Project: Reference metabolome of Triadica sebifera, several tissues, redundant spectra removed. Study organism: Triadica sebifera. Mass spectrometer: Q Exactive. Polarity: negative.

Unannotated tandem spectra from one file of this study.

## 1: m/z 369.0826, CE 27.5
m/e, Height
85.0282, 10
93.0334, 9
105.0335, 7
107.0489, 5
123.0442, 48
133.0286, 55
151.0392, 27
155.0336, 3
173.0446, 25
177.0186, 14
191.0554, 100
192.0589, 5
195.0293, 61
369.0823, 7

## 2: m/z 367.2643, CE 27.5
m/e, Height
133.0650, 9
149.0962, 73
150.0998, 3
205.1593, 43
206.1631, 2
295.1703, 3
367.2642, 100

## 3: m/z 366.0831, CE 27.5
m/e, Height
116.0495, 4
160.0395, 100
161.0430, 5
204.0298, 6
366.0829, 16

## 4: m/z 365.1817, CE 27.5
m/e, Height
59.0125, 28
71.0126, 16
72.9918, 1
85.0282, 4
87.0074, 2
89.0232, 16
101.0233, 12
113.0234, 6
119.0339, 6
127.1117, 3
157.1226, 16
185.1175, 3
199.1331, 2
203.1283, 46
204.1315, 2
245.1394, 2
365.1816, 100

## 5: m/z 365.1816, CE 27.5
m/e, Height
59.0125, 38
71.0126, 23
72.9918, 2
73.0281, 3
83.0127, 2
85.0283, 7
87.0076, 2
89.0232, 18
101.0233, 15
113.0232, 9
119.0340, 7
142.0653, 12
155.1065, 5
157.1226, 20
185.1178, 4
186.0550, 5
187.1331, 2
203.1284, 56
204.0658, 3
204.1311, 2
245.1389, 2
365.1816, 100

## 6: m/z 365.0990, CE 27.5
m/e, Height
92.0495, 79
100.0394, 100
136.0392, 41
180.1706, 12
233.1292, 100
251.1403, 21
277.1193, 17
362.0705, 12

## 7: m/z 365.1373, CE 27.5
m/e, Height
59.0125, 100
71.0125, 77
83.0126, 23
89.0233, 24
95.0126, 21
96.9592, 21
101.0231, 32
111.0077, 26
113.0233, 24
121.0283, 23
123.0076, 45
125.0232, 51
151.0024, 31
166.9968, 20
169.0130, 34
177.0196, 27
189.0180, 28
205.0137, 30
230.9929, 31
231.9985, 19
233.0450, 21
316.0302, 25

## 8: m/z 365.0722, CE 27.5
m/e, Height
57.9677, 5
59.0126, 8
71.0124, 5
78.9582, 5
85.0283, 11
115.0017, 5
131.9983, 5
160.0397, 9
187.0290, 5
190.0467, 5
191.0554, 100
217.0524, 8

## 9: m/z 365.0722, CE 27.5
m/e, Height
57.9677, 5
59.0126, 8
71.0124, 5
78.9582, 5
85.0283, 11
115.0017, 5
131.9983, 5
160.0397, 9
187.0290, 5
190.0467, 5
191.0554, 100
217.0524, 8

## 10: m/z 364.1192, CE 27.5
m/e, Height
54.0052, 3
59.0125, 9
80.0255, 5
93.0334, 100
95.0491, 17
96.9592, 3
169.0650, 6
181.2315, 3
213.0550, 4
223.0758, 9
249.1280, 7
265.1232, 10
293.1186, 72
294.1194, 5
337.1088, 9

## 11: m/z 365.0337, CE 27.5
m/e, Height
79.9560, 7
119.0492, 100
120.0526, 4
135.0442, 15
163.0392, 7
199.0064, 43
215.0015, 21
242.9967, 4
365.0333, 12

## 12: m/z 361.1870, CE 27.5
m/e, Height
55.0175, 1
57.0333, 1
58.0046, 1
59.0125, 15
71.0126, 16
72.9919, 1
73.0282, 4
83.0127, 4
85.0283, 8
85.9998, 1
87.0077, 1
89.0233, 4
95.0127, 1
99.0078, 2
101.0233, 10
111.0078, 1
113.0234, 4
119.0338, 1
181.1226, 2
199.1332, 8
343.1770, 1
361.1869, 100

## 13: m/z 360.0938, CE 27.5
m/e, Height
59.0126, 9
108.0205, 7
138.0187, 100
191.0558, 4

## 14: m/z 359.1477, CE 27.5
m/e, Height
59.0125, 22
93.0697, 7
137.0597, 18
139.0755, 100
140.0789, 4
155.0705, 5
217.0020, 4
221.0788, 4
359.1469, 5

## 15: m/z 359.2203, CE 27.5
m/e, Height
59.0125, 23
277.2173, 100
278.2206, 9
359.2205, 12

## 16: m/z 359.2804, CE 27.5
m/e, Height
57.0332, 15
59.0124, 1
69.0332, 2
71.0490, 1
85.0284, 1
111.0806, 4
113.0959, 1
125.0961, 2
127.1118, 15
137.0963, 18
153.1276, 8
155.1069, 23
157.1225, 7
183.1385, 3
186.1253, 2
201.1491, 27
202.1525, 1
229.1449, 3
230.1520, 11
341.2693, 2
357.2652, 1
359.2802, 100

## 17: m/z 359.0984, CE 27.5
m/e, Height
59.0125, 5
71.0125, 4
73.0281, 2
83.0129, 1
85.0283, 3
95.0129, 3
97.0278, 1
101.0232, 5
107.0127, 3
111.0077, 4
123.0079, 14
125.0236, 12
136.9866, 1
139.0032, 5
140.0104, 4
141.0188, 2
151.0028, 10
168.0056, 5
169.0134, 15
179.0345, 1
191.0551, 1
359.0984, 100

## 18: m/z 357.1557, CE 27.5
m/e, Height
55.0175, 4
57.0332, 4
58.0046, 4
59.0126, 99
71.0126, 100
72.9919, 7
73.0283, 14
83.0128, 8
85.0283, 27
87.0076, 4
89.0232, 74
95.0129, 6
99.0077, 4
101.0233, 58
113.0234, 37
119.0339, 28
143.0344, 5
161.0448, 22
177.0914, 20
179.0549, 5
195.1024, 6
357.1566, 4

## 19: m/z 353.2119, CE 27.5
m/e, Height
96.9589, 14
163.1120, 91
164.1151, 5
177.0913, 65
178.0949, 4
353.2117, 100

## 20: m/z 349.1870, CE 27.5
m/e, Height
59.0125, 38
71.0125, 23
72.9919, 2
85.0283, 5
89.0232, 18
101.0233, 14
113.0235, 7
119.0339, 6
141.1276, 31
169.1227, 6
183.1384, 3
187.1332, 70
188.1366, 3
349.1866, 100

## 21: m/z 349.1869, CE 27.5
m/e, Height
58.0046, 5
59.0125, 100
71.0126, 70
72.9919, 6
83.0127, 4
85.0282, 16
89.0232, 66
95.0125, 4
99.0073, 4
101.0233, 50
113.0233, 27
119.0340, 33
125.0234, 4
131.0342, 4
143.0340, 4
169.1223, 5
187.1333, 5
202.9989, 3
349.1873, 40

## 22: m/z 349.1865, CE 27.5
m/e, Height
58.0047, 6
59.0125, 91
71.0126, 100
73.0283, 13
83.0126, 8
85.0283, 30
87.0074, 6
89.0232, 77
99.0075, 5
101.0232, 71
113.0233, 41
119.0339, 33
139.0503, 9
143.0340, 6
147.0440, 8
161.0447, 21
164.0708, 9
179.0547, 11
187.1331, 11
287.1036, 9
303.0985, 7
349.1871, 40

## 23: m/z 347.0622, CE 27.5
m/e, Height
51.0732, 23
59.0124, 52
71.0126, 67
73.0284, 43
85.0283, 64
93.0334, 100
99.0075, 31
111.0441, 35
111.1043, 30
112.9869, 36
119.0489, 59
124.9872, 30
142.9980, 86
173.0084, 39
173.0445, 96
199.0060, 30
264.9692, 25

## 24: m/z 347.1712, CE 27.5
m/e, Height
55.0177, 5
57.0333, 7
59.0126, 39
71.0126, 100
72.9920, 6
73.0282, 27
83.0126, 11
85.0283, 44
89.0233, 20
95.0126, 6
97.0650, 7
99.0080, 11
101.0233, 65
113.0235, 40
119.0342, 8
143.0342, 5
159.0284, 10
161.0446, 60
166.9979, 7
235.0824, 8
277.1297, 6
347.1708, 9

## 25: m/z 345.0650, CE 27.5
m/e, Height
79.9561, 6
119.0492, 100
120.0525, 4
135.0442, 14
163.0392, 7
199.0064, 40
215.0014, 21
242.9964, 3
345.0648, 22

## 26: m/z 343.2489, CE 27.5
m/e, Height
59.0125, 4
69.0333, 2
71.0125, 1
83.0489, 1
97.0648, 1
99.0803, 10
121.1013, 2
125.0966, 2
127.1116, 1
137.0958, 2
149.1333, 1
171.1019, 21
172.1055, 1
193.1228, 17
201.0243, 1
211.1333, 3
225.1490, 28
226.1528, 1
243.1598, 9
293.2123, 2
311.2232, 1
343.2488, 100

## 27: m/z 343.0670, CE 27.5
m/e, Height
85.0283, 5
93.0332, 11
107.0126, 6
125.0234, 37
169.0134, 100
170.0165, 4
173.0447, 27
191.0555, 18
343.0670, 19

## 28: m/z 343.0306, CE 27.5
m/e, Height
69.0332, 3
71.0124, 5
83.0124, 4
107.0128, 7
125.0234, 62
129.0187, 5
154.9977, 14
169.0134, 100
170.0166, 4

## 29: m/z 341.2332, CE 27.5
m/e, Height
59.0125, 24
69.0332, 4
71.0126, 21
84.0204, 3
85.0281, 3
89.0232, 21
97.0647, 14
101.0233, 10
113.0233, 7
119.0339, 8
125.0960, 3
161.0448, 2
171.1021, 12
179.0554, 6
183.0121, 2
193.1228, 21
197.0269, 4
211.1332, 5
225.1491, 31
226.1525, 4
243.1597, 13
341.2330, 100

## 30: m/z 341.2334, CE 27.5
m/e, Height
59.0125, 14
69.0333, 3
71.0126, 10
83.0490, 2
84.0204, 8
89.0231, 10
97.0283, 3
97.0646, 14
101.0233, 4
113.0231, 4
119.0341, 5
165.1280, 1
171.1018, 23
179.0552, 4
193.1227, 16
211.1339, 3
225.1493, 24
226.1525, 1
243.1600, 11
253.1444, 2
291.1969, 2
341.2332, 100

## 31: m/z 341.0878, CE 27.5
m/e, Height
59.0126, 6
71.0126, 4
89.0232, 5
113.0234, 3
135.0442, 85
136.0475, 4
179.0342, 100
180.0378, 4
341.0847, 9

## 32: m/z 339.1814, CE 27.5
m/e, Height
59.0124, 4
72.9919, 4
97.0648, 5
125.0598, 17
143.0704, 73
151.1117, 13
169.1226, 100
170.1258, 5
183.0114, 12
213.1127, 90
214.1160, 6

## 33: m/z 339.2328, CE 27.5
m/e, Height
163.1121, 100
164.1154, 5
339.2328, 45

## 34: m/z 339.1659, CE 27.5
m/e, Height
59.0125, 100
71.0124, 4

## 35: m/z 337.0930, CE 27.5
m/e, Height
93.0335, 3
119.0492, 54
163.0393, 100
164.0430, 4
173.0448, 5
191.0555, 16

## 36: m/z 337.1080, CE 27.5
m/e, Height
93.0334, 100
95.0490, 9
169.0651, 6
223.0761, 7
249.1286, 6
265.1234, 8
293.1186, 32

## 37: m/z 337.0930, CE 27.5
m/e, Height
93.0335, 3
119.0492, 44
163.0392, 100
164.0426, 4
173.0447, 5
191.0554, 30
337.0924, 4

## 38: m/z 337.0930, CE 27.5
m/e, Height
67.0176, 4
93.0334, 25
111.0441, 5
119.0491, 19
137.0235, 5
155.0337, 4
163.0392, 18
173.0448, 100
174.0482, 3
191.0555, 17

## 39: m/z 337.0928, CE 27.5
m/e, Height
67.0176, 5
71.0126, 4
93.0334, 33
111.0440, 5
119.0492, 17
137.0234, 6
155.0341, 5
163.0393, 20
173.0447, 100

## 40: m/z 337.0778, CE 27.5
m/e, Height
69.9218, 5
85.0280, 5
99.0076, 5
113.0233, 5
113.9948, 12
115.0027, 4
119.0495, 4
133.0649, 5
135.0441, 3
151.0392, 4
157.0132, 3
159.0443, 3
161.0601, 8
163.0392, 19
174.0160, 12
177.0552, 4
187.0395, 4
193.0137, 12
205.0500, 19
249.0403, 18
277.0566, 19
337.0779, 100

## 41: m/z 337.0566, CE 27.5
m/e, Height
59.0124, 11
71.0124, 13
93.0333, 26
109.0284, 17
115.0028, 14
119.0491, 23
133.0287, 11
147.0446, 11
149.0599, 100
161.0235, 30
163.0393, 32
173.0447, 78
175.0393, 15
177.0190, 15
191.0553, 18
193.0502, 15
219.0294, 24
233.0449, 15
237.0401, 49
273.0038, 11
305.0307, 14
337.0549, 20

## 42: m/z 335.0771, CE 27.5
m/e, Height
93.0334, 14
111.0441, 4
133.0286, 10
134.0365, 6
135.0441, 100
136.0474, 4
137.0235, 5
161.0235, 22
179.0342, 83
335.0768, 19

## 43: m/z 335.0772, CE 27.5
m/e, Height
93.0334, 13
111.0441, 4
133.0285, 9
134.0365, 6
135.0442, 100
136.0475, 4
137.0235, 7
161.0235, 24
179.0342, 86
180.0376, 4
335.0770, 20

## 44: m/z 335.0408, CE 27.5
m/e, Height
168.0056, 5
183.0291, 100
184.0324, 4

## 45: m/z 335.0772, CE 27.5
m/e, Height
93.0334, 13
133.0285, 10
134.0363, 6
135.0442, 100
136.0479, 4
137.0235, 6
161.0235, 23
179.0343, 81
335.0780, 17

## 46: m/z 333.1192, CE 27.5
m/e, Height
59.0125, 82
71.0126, 61
72.9919, 7
79.0540, 8
85.0285, 8
89.0232, 73
91.0543, 10
93.0333, 7
95.0130, 6
97.0650, 4
101.0233, 39
107.0493, 12
109.0648, 100
113.0233, 19
119.0341, 26
125.0233, 6
153.0547, 10
169.0133, 13
171.0653, 12
179.0548, 5
193.0136, 5
333.1202, 14

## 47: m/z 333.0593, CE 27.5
m/e, Height
78.9578, 100
96.9684, 20
152.9949, 73
171.0056, 8
241.0116, 34
333.0592, 66

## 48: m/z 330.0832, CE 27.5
m/e, Height
59.0125, 100
71.0126, 72
72.9917, 13
85.0280, 13
89.0232, 65
101.0231, 29
113.0231, 21
119.0338, 23
123.0078, 10
125.0234, 33
139.0027, 8
152.0351, 26
166.0139, 8
168.0052, 18
168.0293, 88
169.0138, 41
170.0173, 8
210.0399, 17
211.0237, 37
270.0640, 8
271.0458, 58
330.0834, 70

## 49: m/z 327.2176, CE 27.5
m/e, Height
57.0333, 3
69.0332, 3
71.0123, 1
85.0282, 10
97.0646, 5
125.0960, 2
127.1117, 3
137.0964, 3
155.1068, 1
171.1017, 25
183.1383, 4
193.1234, 1
201.1127, 2
209.1179, 2
211.1334, 22
212.1366, 1
221.1185, 4
229.1440, 15
239.1283, 3
291.1966, 4
309.2075, 2
327.2175, 100

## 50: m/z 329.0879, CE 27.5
m/e, Height
71.0125, 10
73.0282, 4
85.0281, 5
101.0234, 7
109.0286, 3
113.0229, 5
122.0363, 100
123.0447, 9
161.0448, 10
165.0546, 7

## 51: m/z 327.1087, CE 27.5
m/e, Height
59.0125, 38
71.0125, 22
72.9919, 5
85.0282, 5
89.0232, 17
101.0232, 13
113.0233, 7
119.0340, 8
119.0489, 5
147.0442, 100
148.0473, 4
165.0548, 16
327.1083, 39

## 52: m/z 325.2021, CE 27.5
m/e, Height
59.0125, 5
83.0490, 8
115.0753, 7
125.0962, 4
155.1071, 9
163.1118, 7
165.1276, 5
178.0990, 6
209.1177, 100
210.1203, 4
289.1807, 4
297.0767, 7
307.0606, 5
307.1914, 97
308.1951, 7
309.0402, 4
325.2002, 5

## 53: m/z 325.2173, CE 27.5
m/e, Height
149.0963, 92
150.0998, 4
163.1120, 100
164.1153, 5
183.0115, 29
325.2172, 82

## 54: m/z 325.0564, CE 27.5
m/e, Height
59.0126, 7
73.0281, 4
83.0490, 3
93.0334, 19
99.0078, 11
107.0129, 8
109.0284, 5
111.0440, 8
123.0076, 4
125.0234, 82
137.0235, 17
155.0342, 4
168.0056, 9
169.0134, 100
173.0442, 5
191.0344, 13
193.0496, 7
219.0293, 4
237.0403, 19
263.0191, 5
281.0667, 8
325.0564, 73

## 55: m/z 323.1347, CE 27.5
m/e, Height
59.0125, 100
71.0126, 11
85.0283, 4
89.0232, 8
113.0232, 4
323.1343, 4

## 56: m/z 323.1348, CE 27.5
m/e, Height
58.0046, 5
59.0125, 100
71.0126, 51
72.9919, 6
83.0125, 4
85.0282, 13
87.0073, 4
89.0232, 51
95.0125, 6
101.0232, 40
113.0233, 20
119.0340, 22
323.1346, 52

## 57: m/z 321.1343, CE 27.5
m/e, Height
67.0177, 1
71.0126, 1
72.9918, 1
83.0126, 1
95.0128, 1
109.9997, 1
111.0077, 7
123.0076, 2
124.0154, 4
125.0234, 24
127.0028, 3
136.9872, 5
139.0026, 6
140.0106, 11
154.9977, 1
160.9869, 1
168.0056, 6
169.0134, 16
237.0769, 1
291.1239, 13
303.1242, 1
321.1343, 100

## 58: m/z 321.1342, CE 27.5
m/e, Height
59.0124, 3
65.0020, 2
67.0175, 3
71.0126, 3
71.0489, 2
72.9919, 2
83.0125, 1
107.0128, 3
111.0077, 16
123.0077, 10
124.0155, 7
125.0234, 14
127.0029, 5
136.9871, 11
139.0027, 17
140.0107, 24
151.0027, 11
154.9980, 2
168.0056, 24
169.0135, 19
277.1459, 2
321.1344, 100

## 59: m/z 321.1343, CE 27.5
m/e, Height
65.0021, 2
67.0176, 3
71.0125, 2
72.9919, 2
83.0127, 2
109.9998, 2
111.0077, 19
124.0155, 11
127.0025, 7
136.9872, 13
139.0027, 18
140.0106, 26
154.9978, 2
168.0056, 41
169.0111, 2
277.1450, 3
321.1343, 100

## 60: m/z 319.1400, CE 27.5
m/e, Height
58.0046, 5
59.0125, 100
71.0125, 68
72.9917, 8
83.0126, 4
85.0283, 13
87.0076, 3
89.0232, 75
95.0125, 4
101.0232, 45
113.0233, 28
119.0339, 38
139.0755, 66
143.0338, 4
179.0545, 5
319.1396, 29
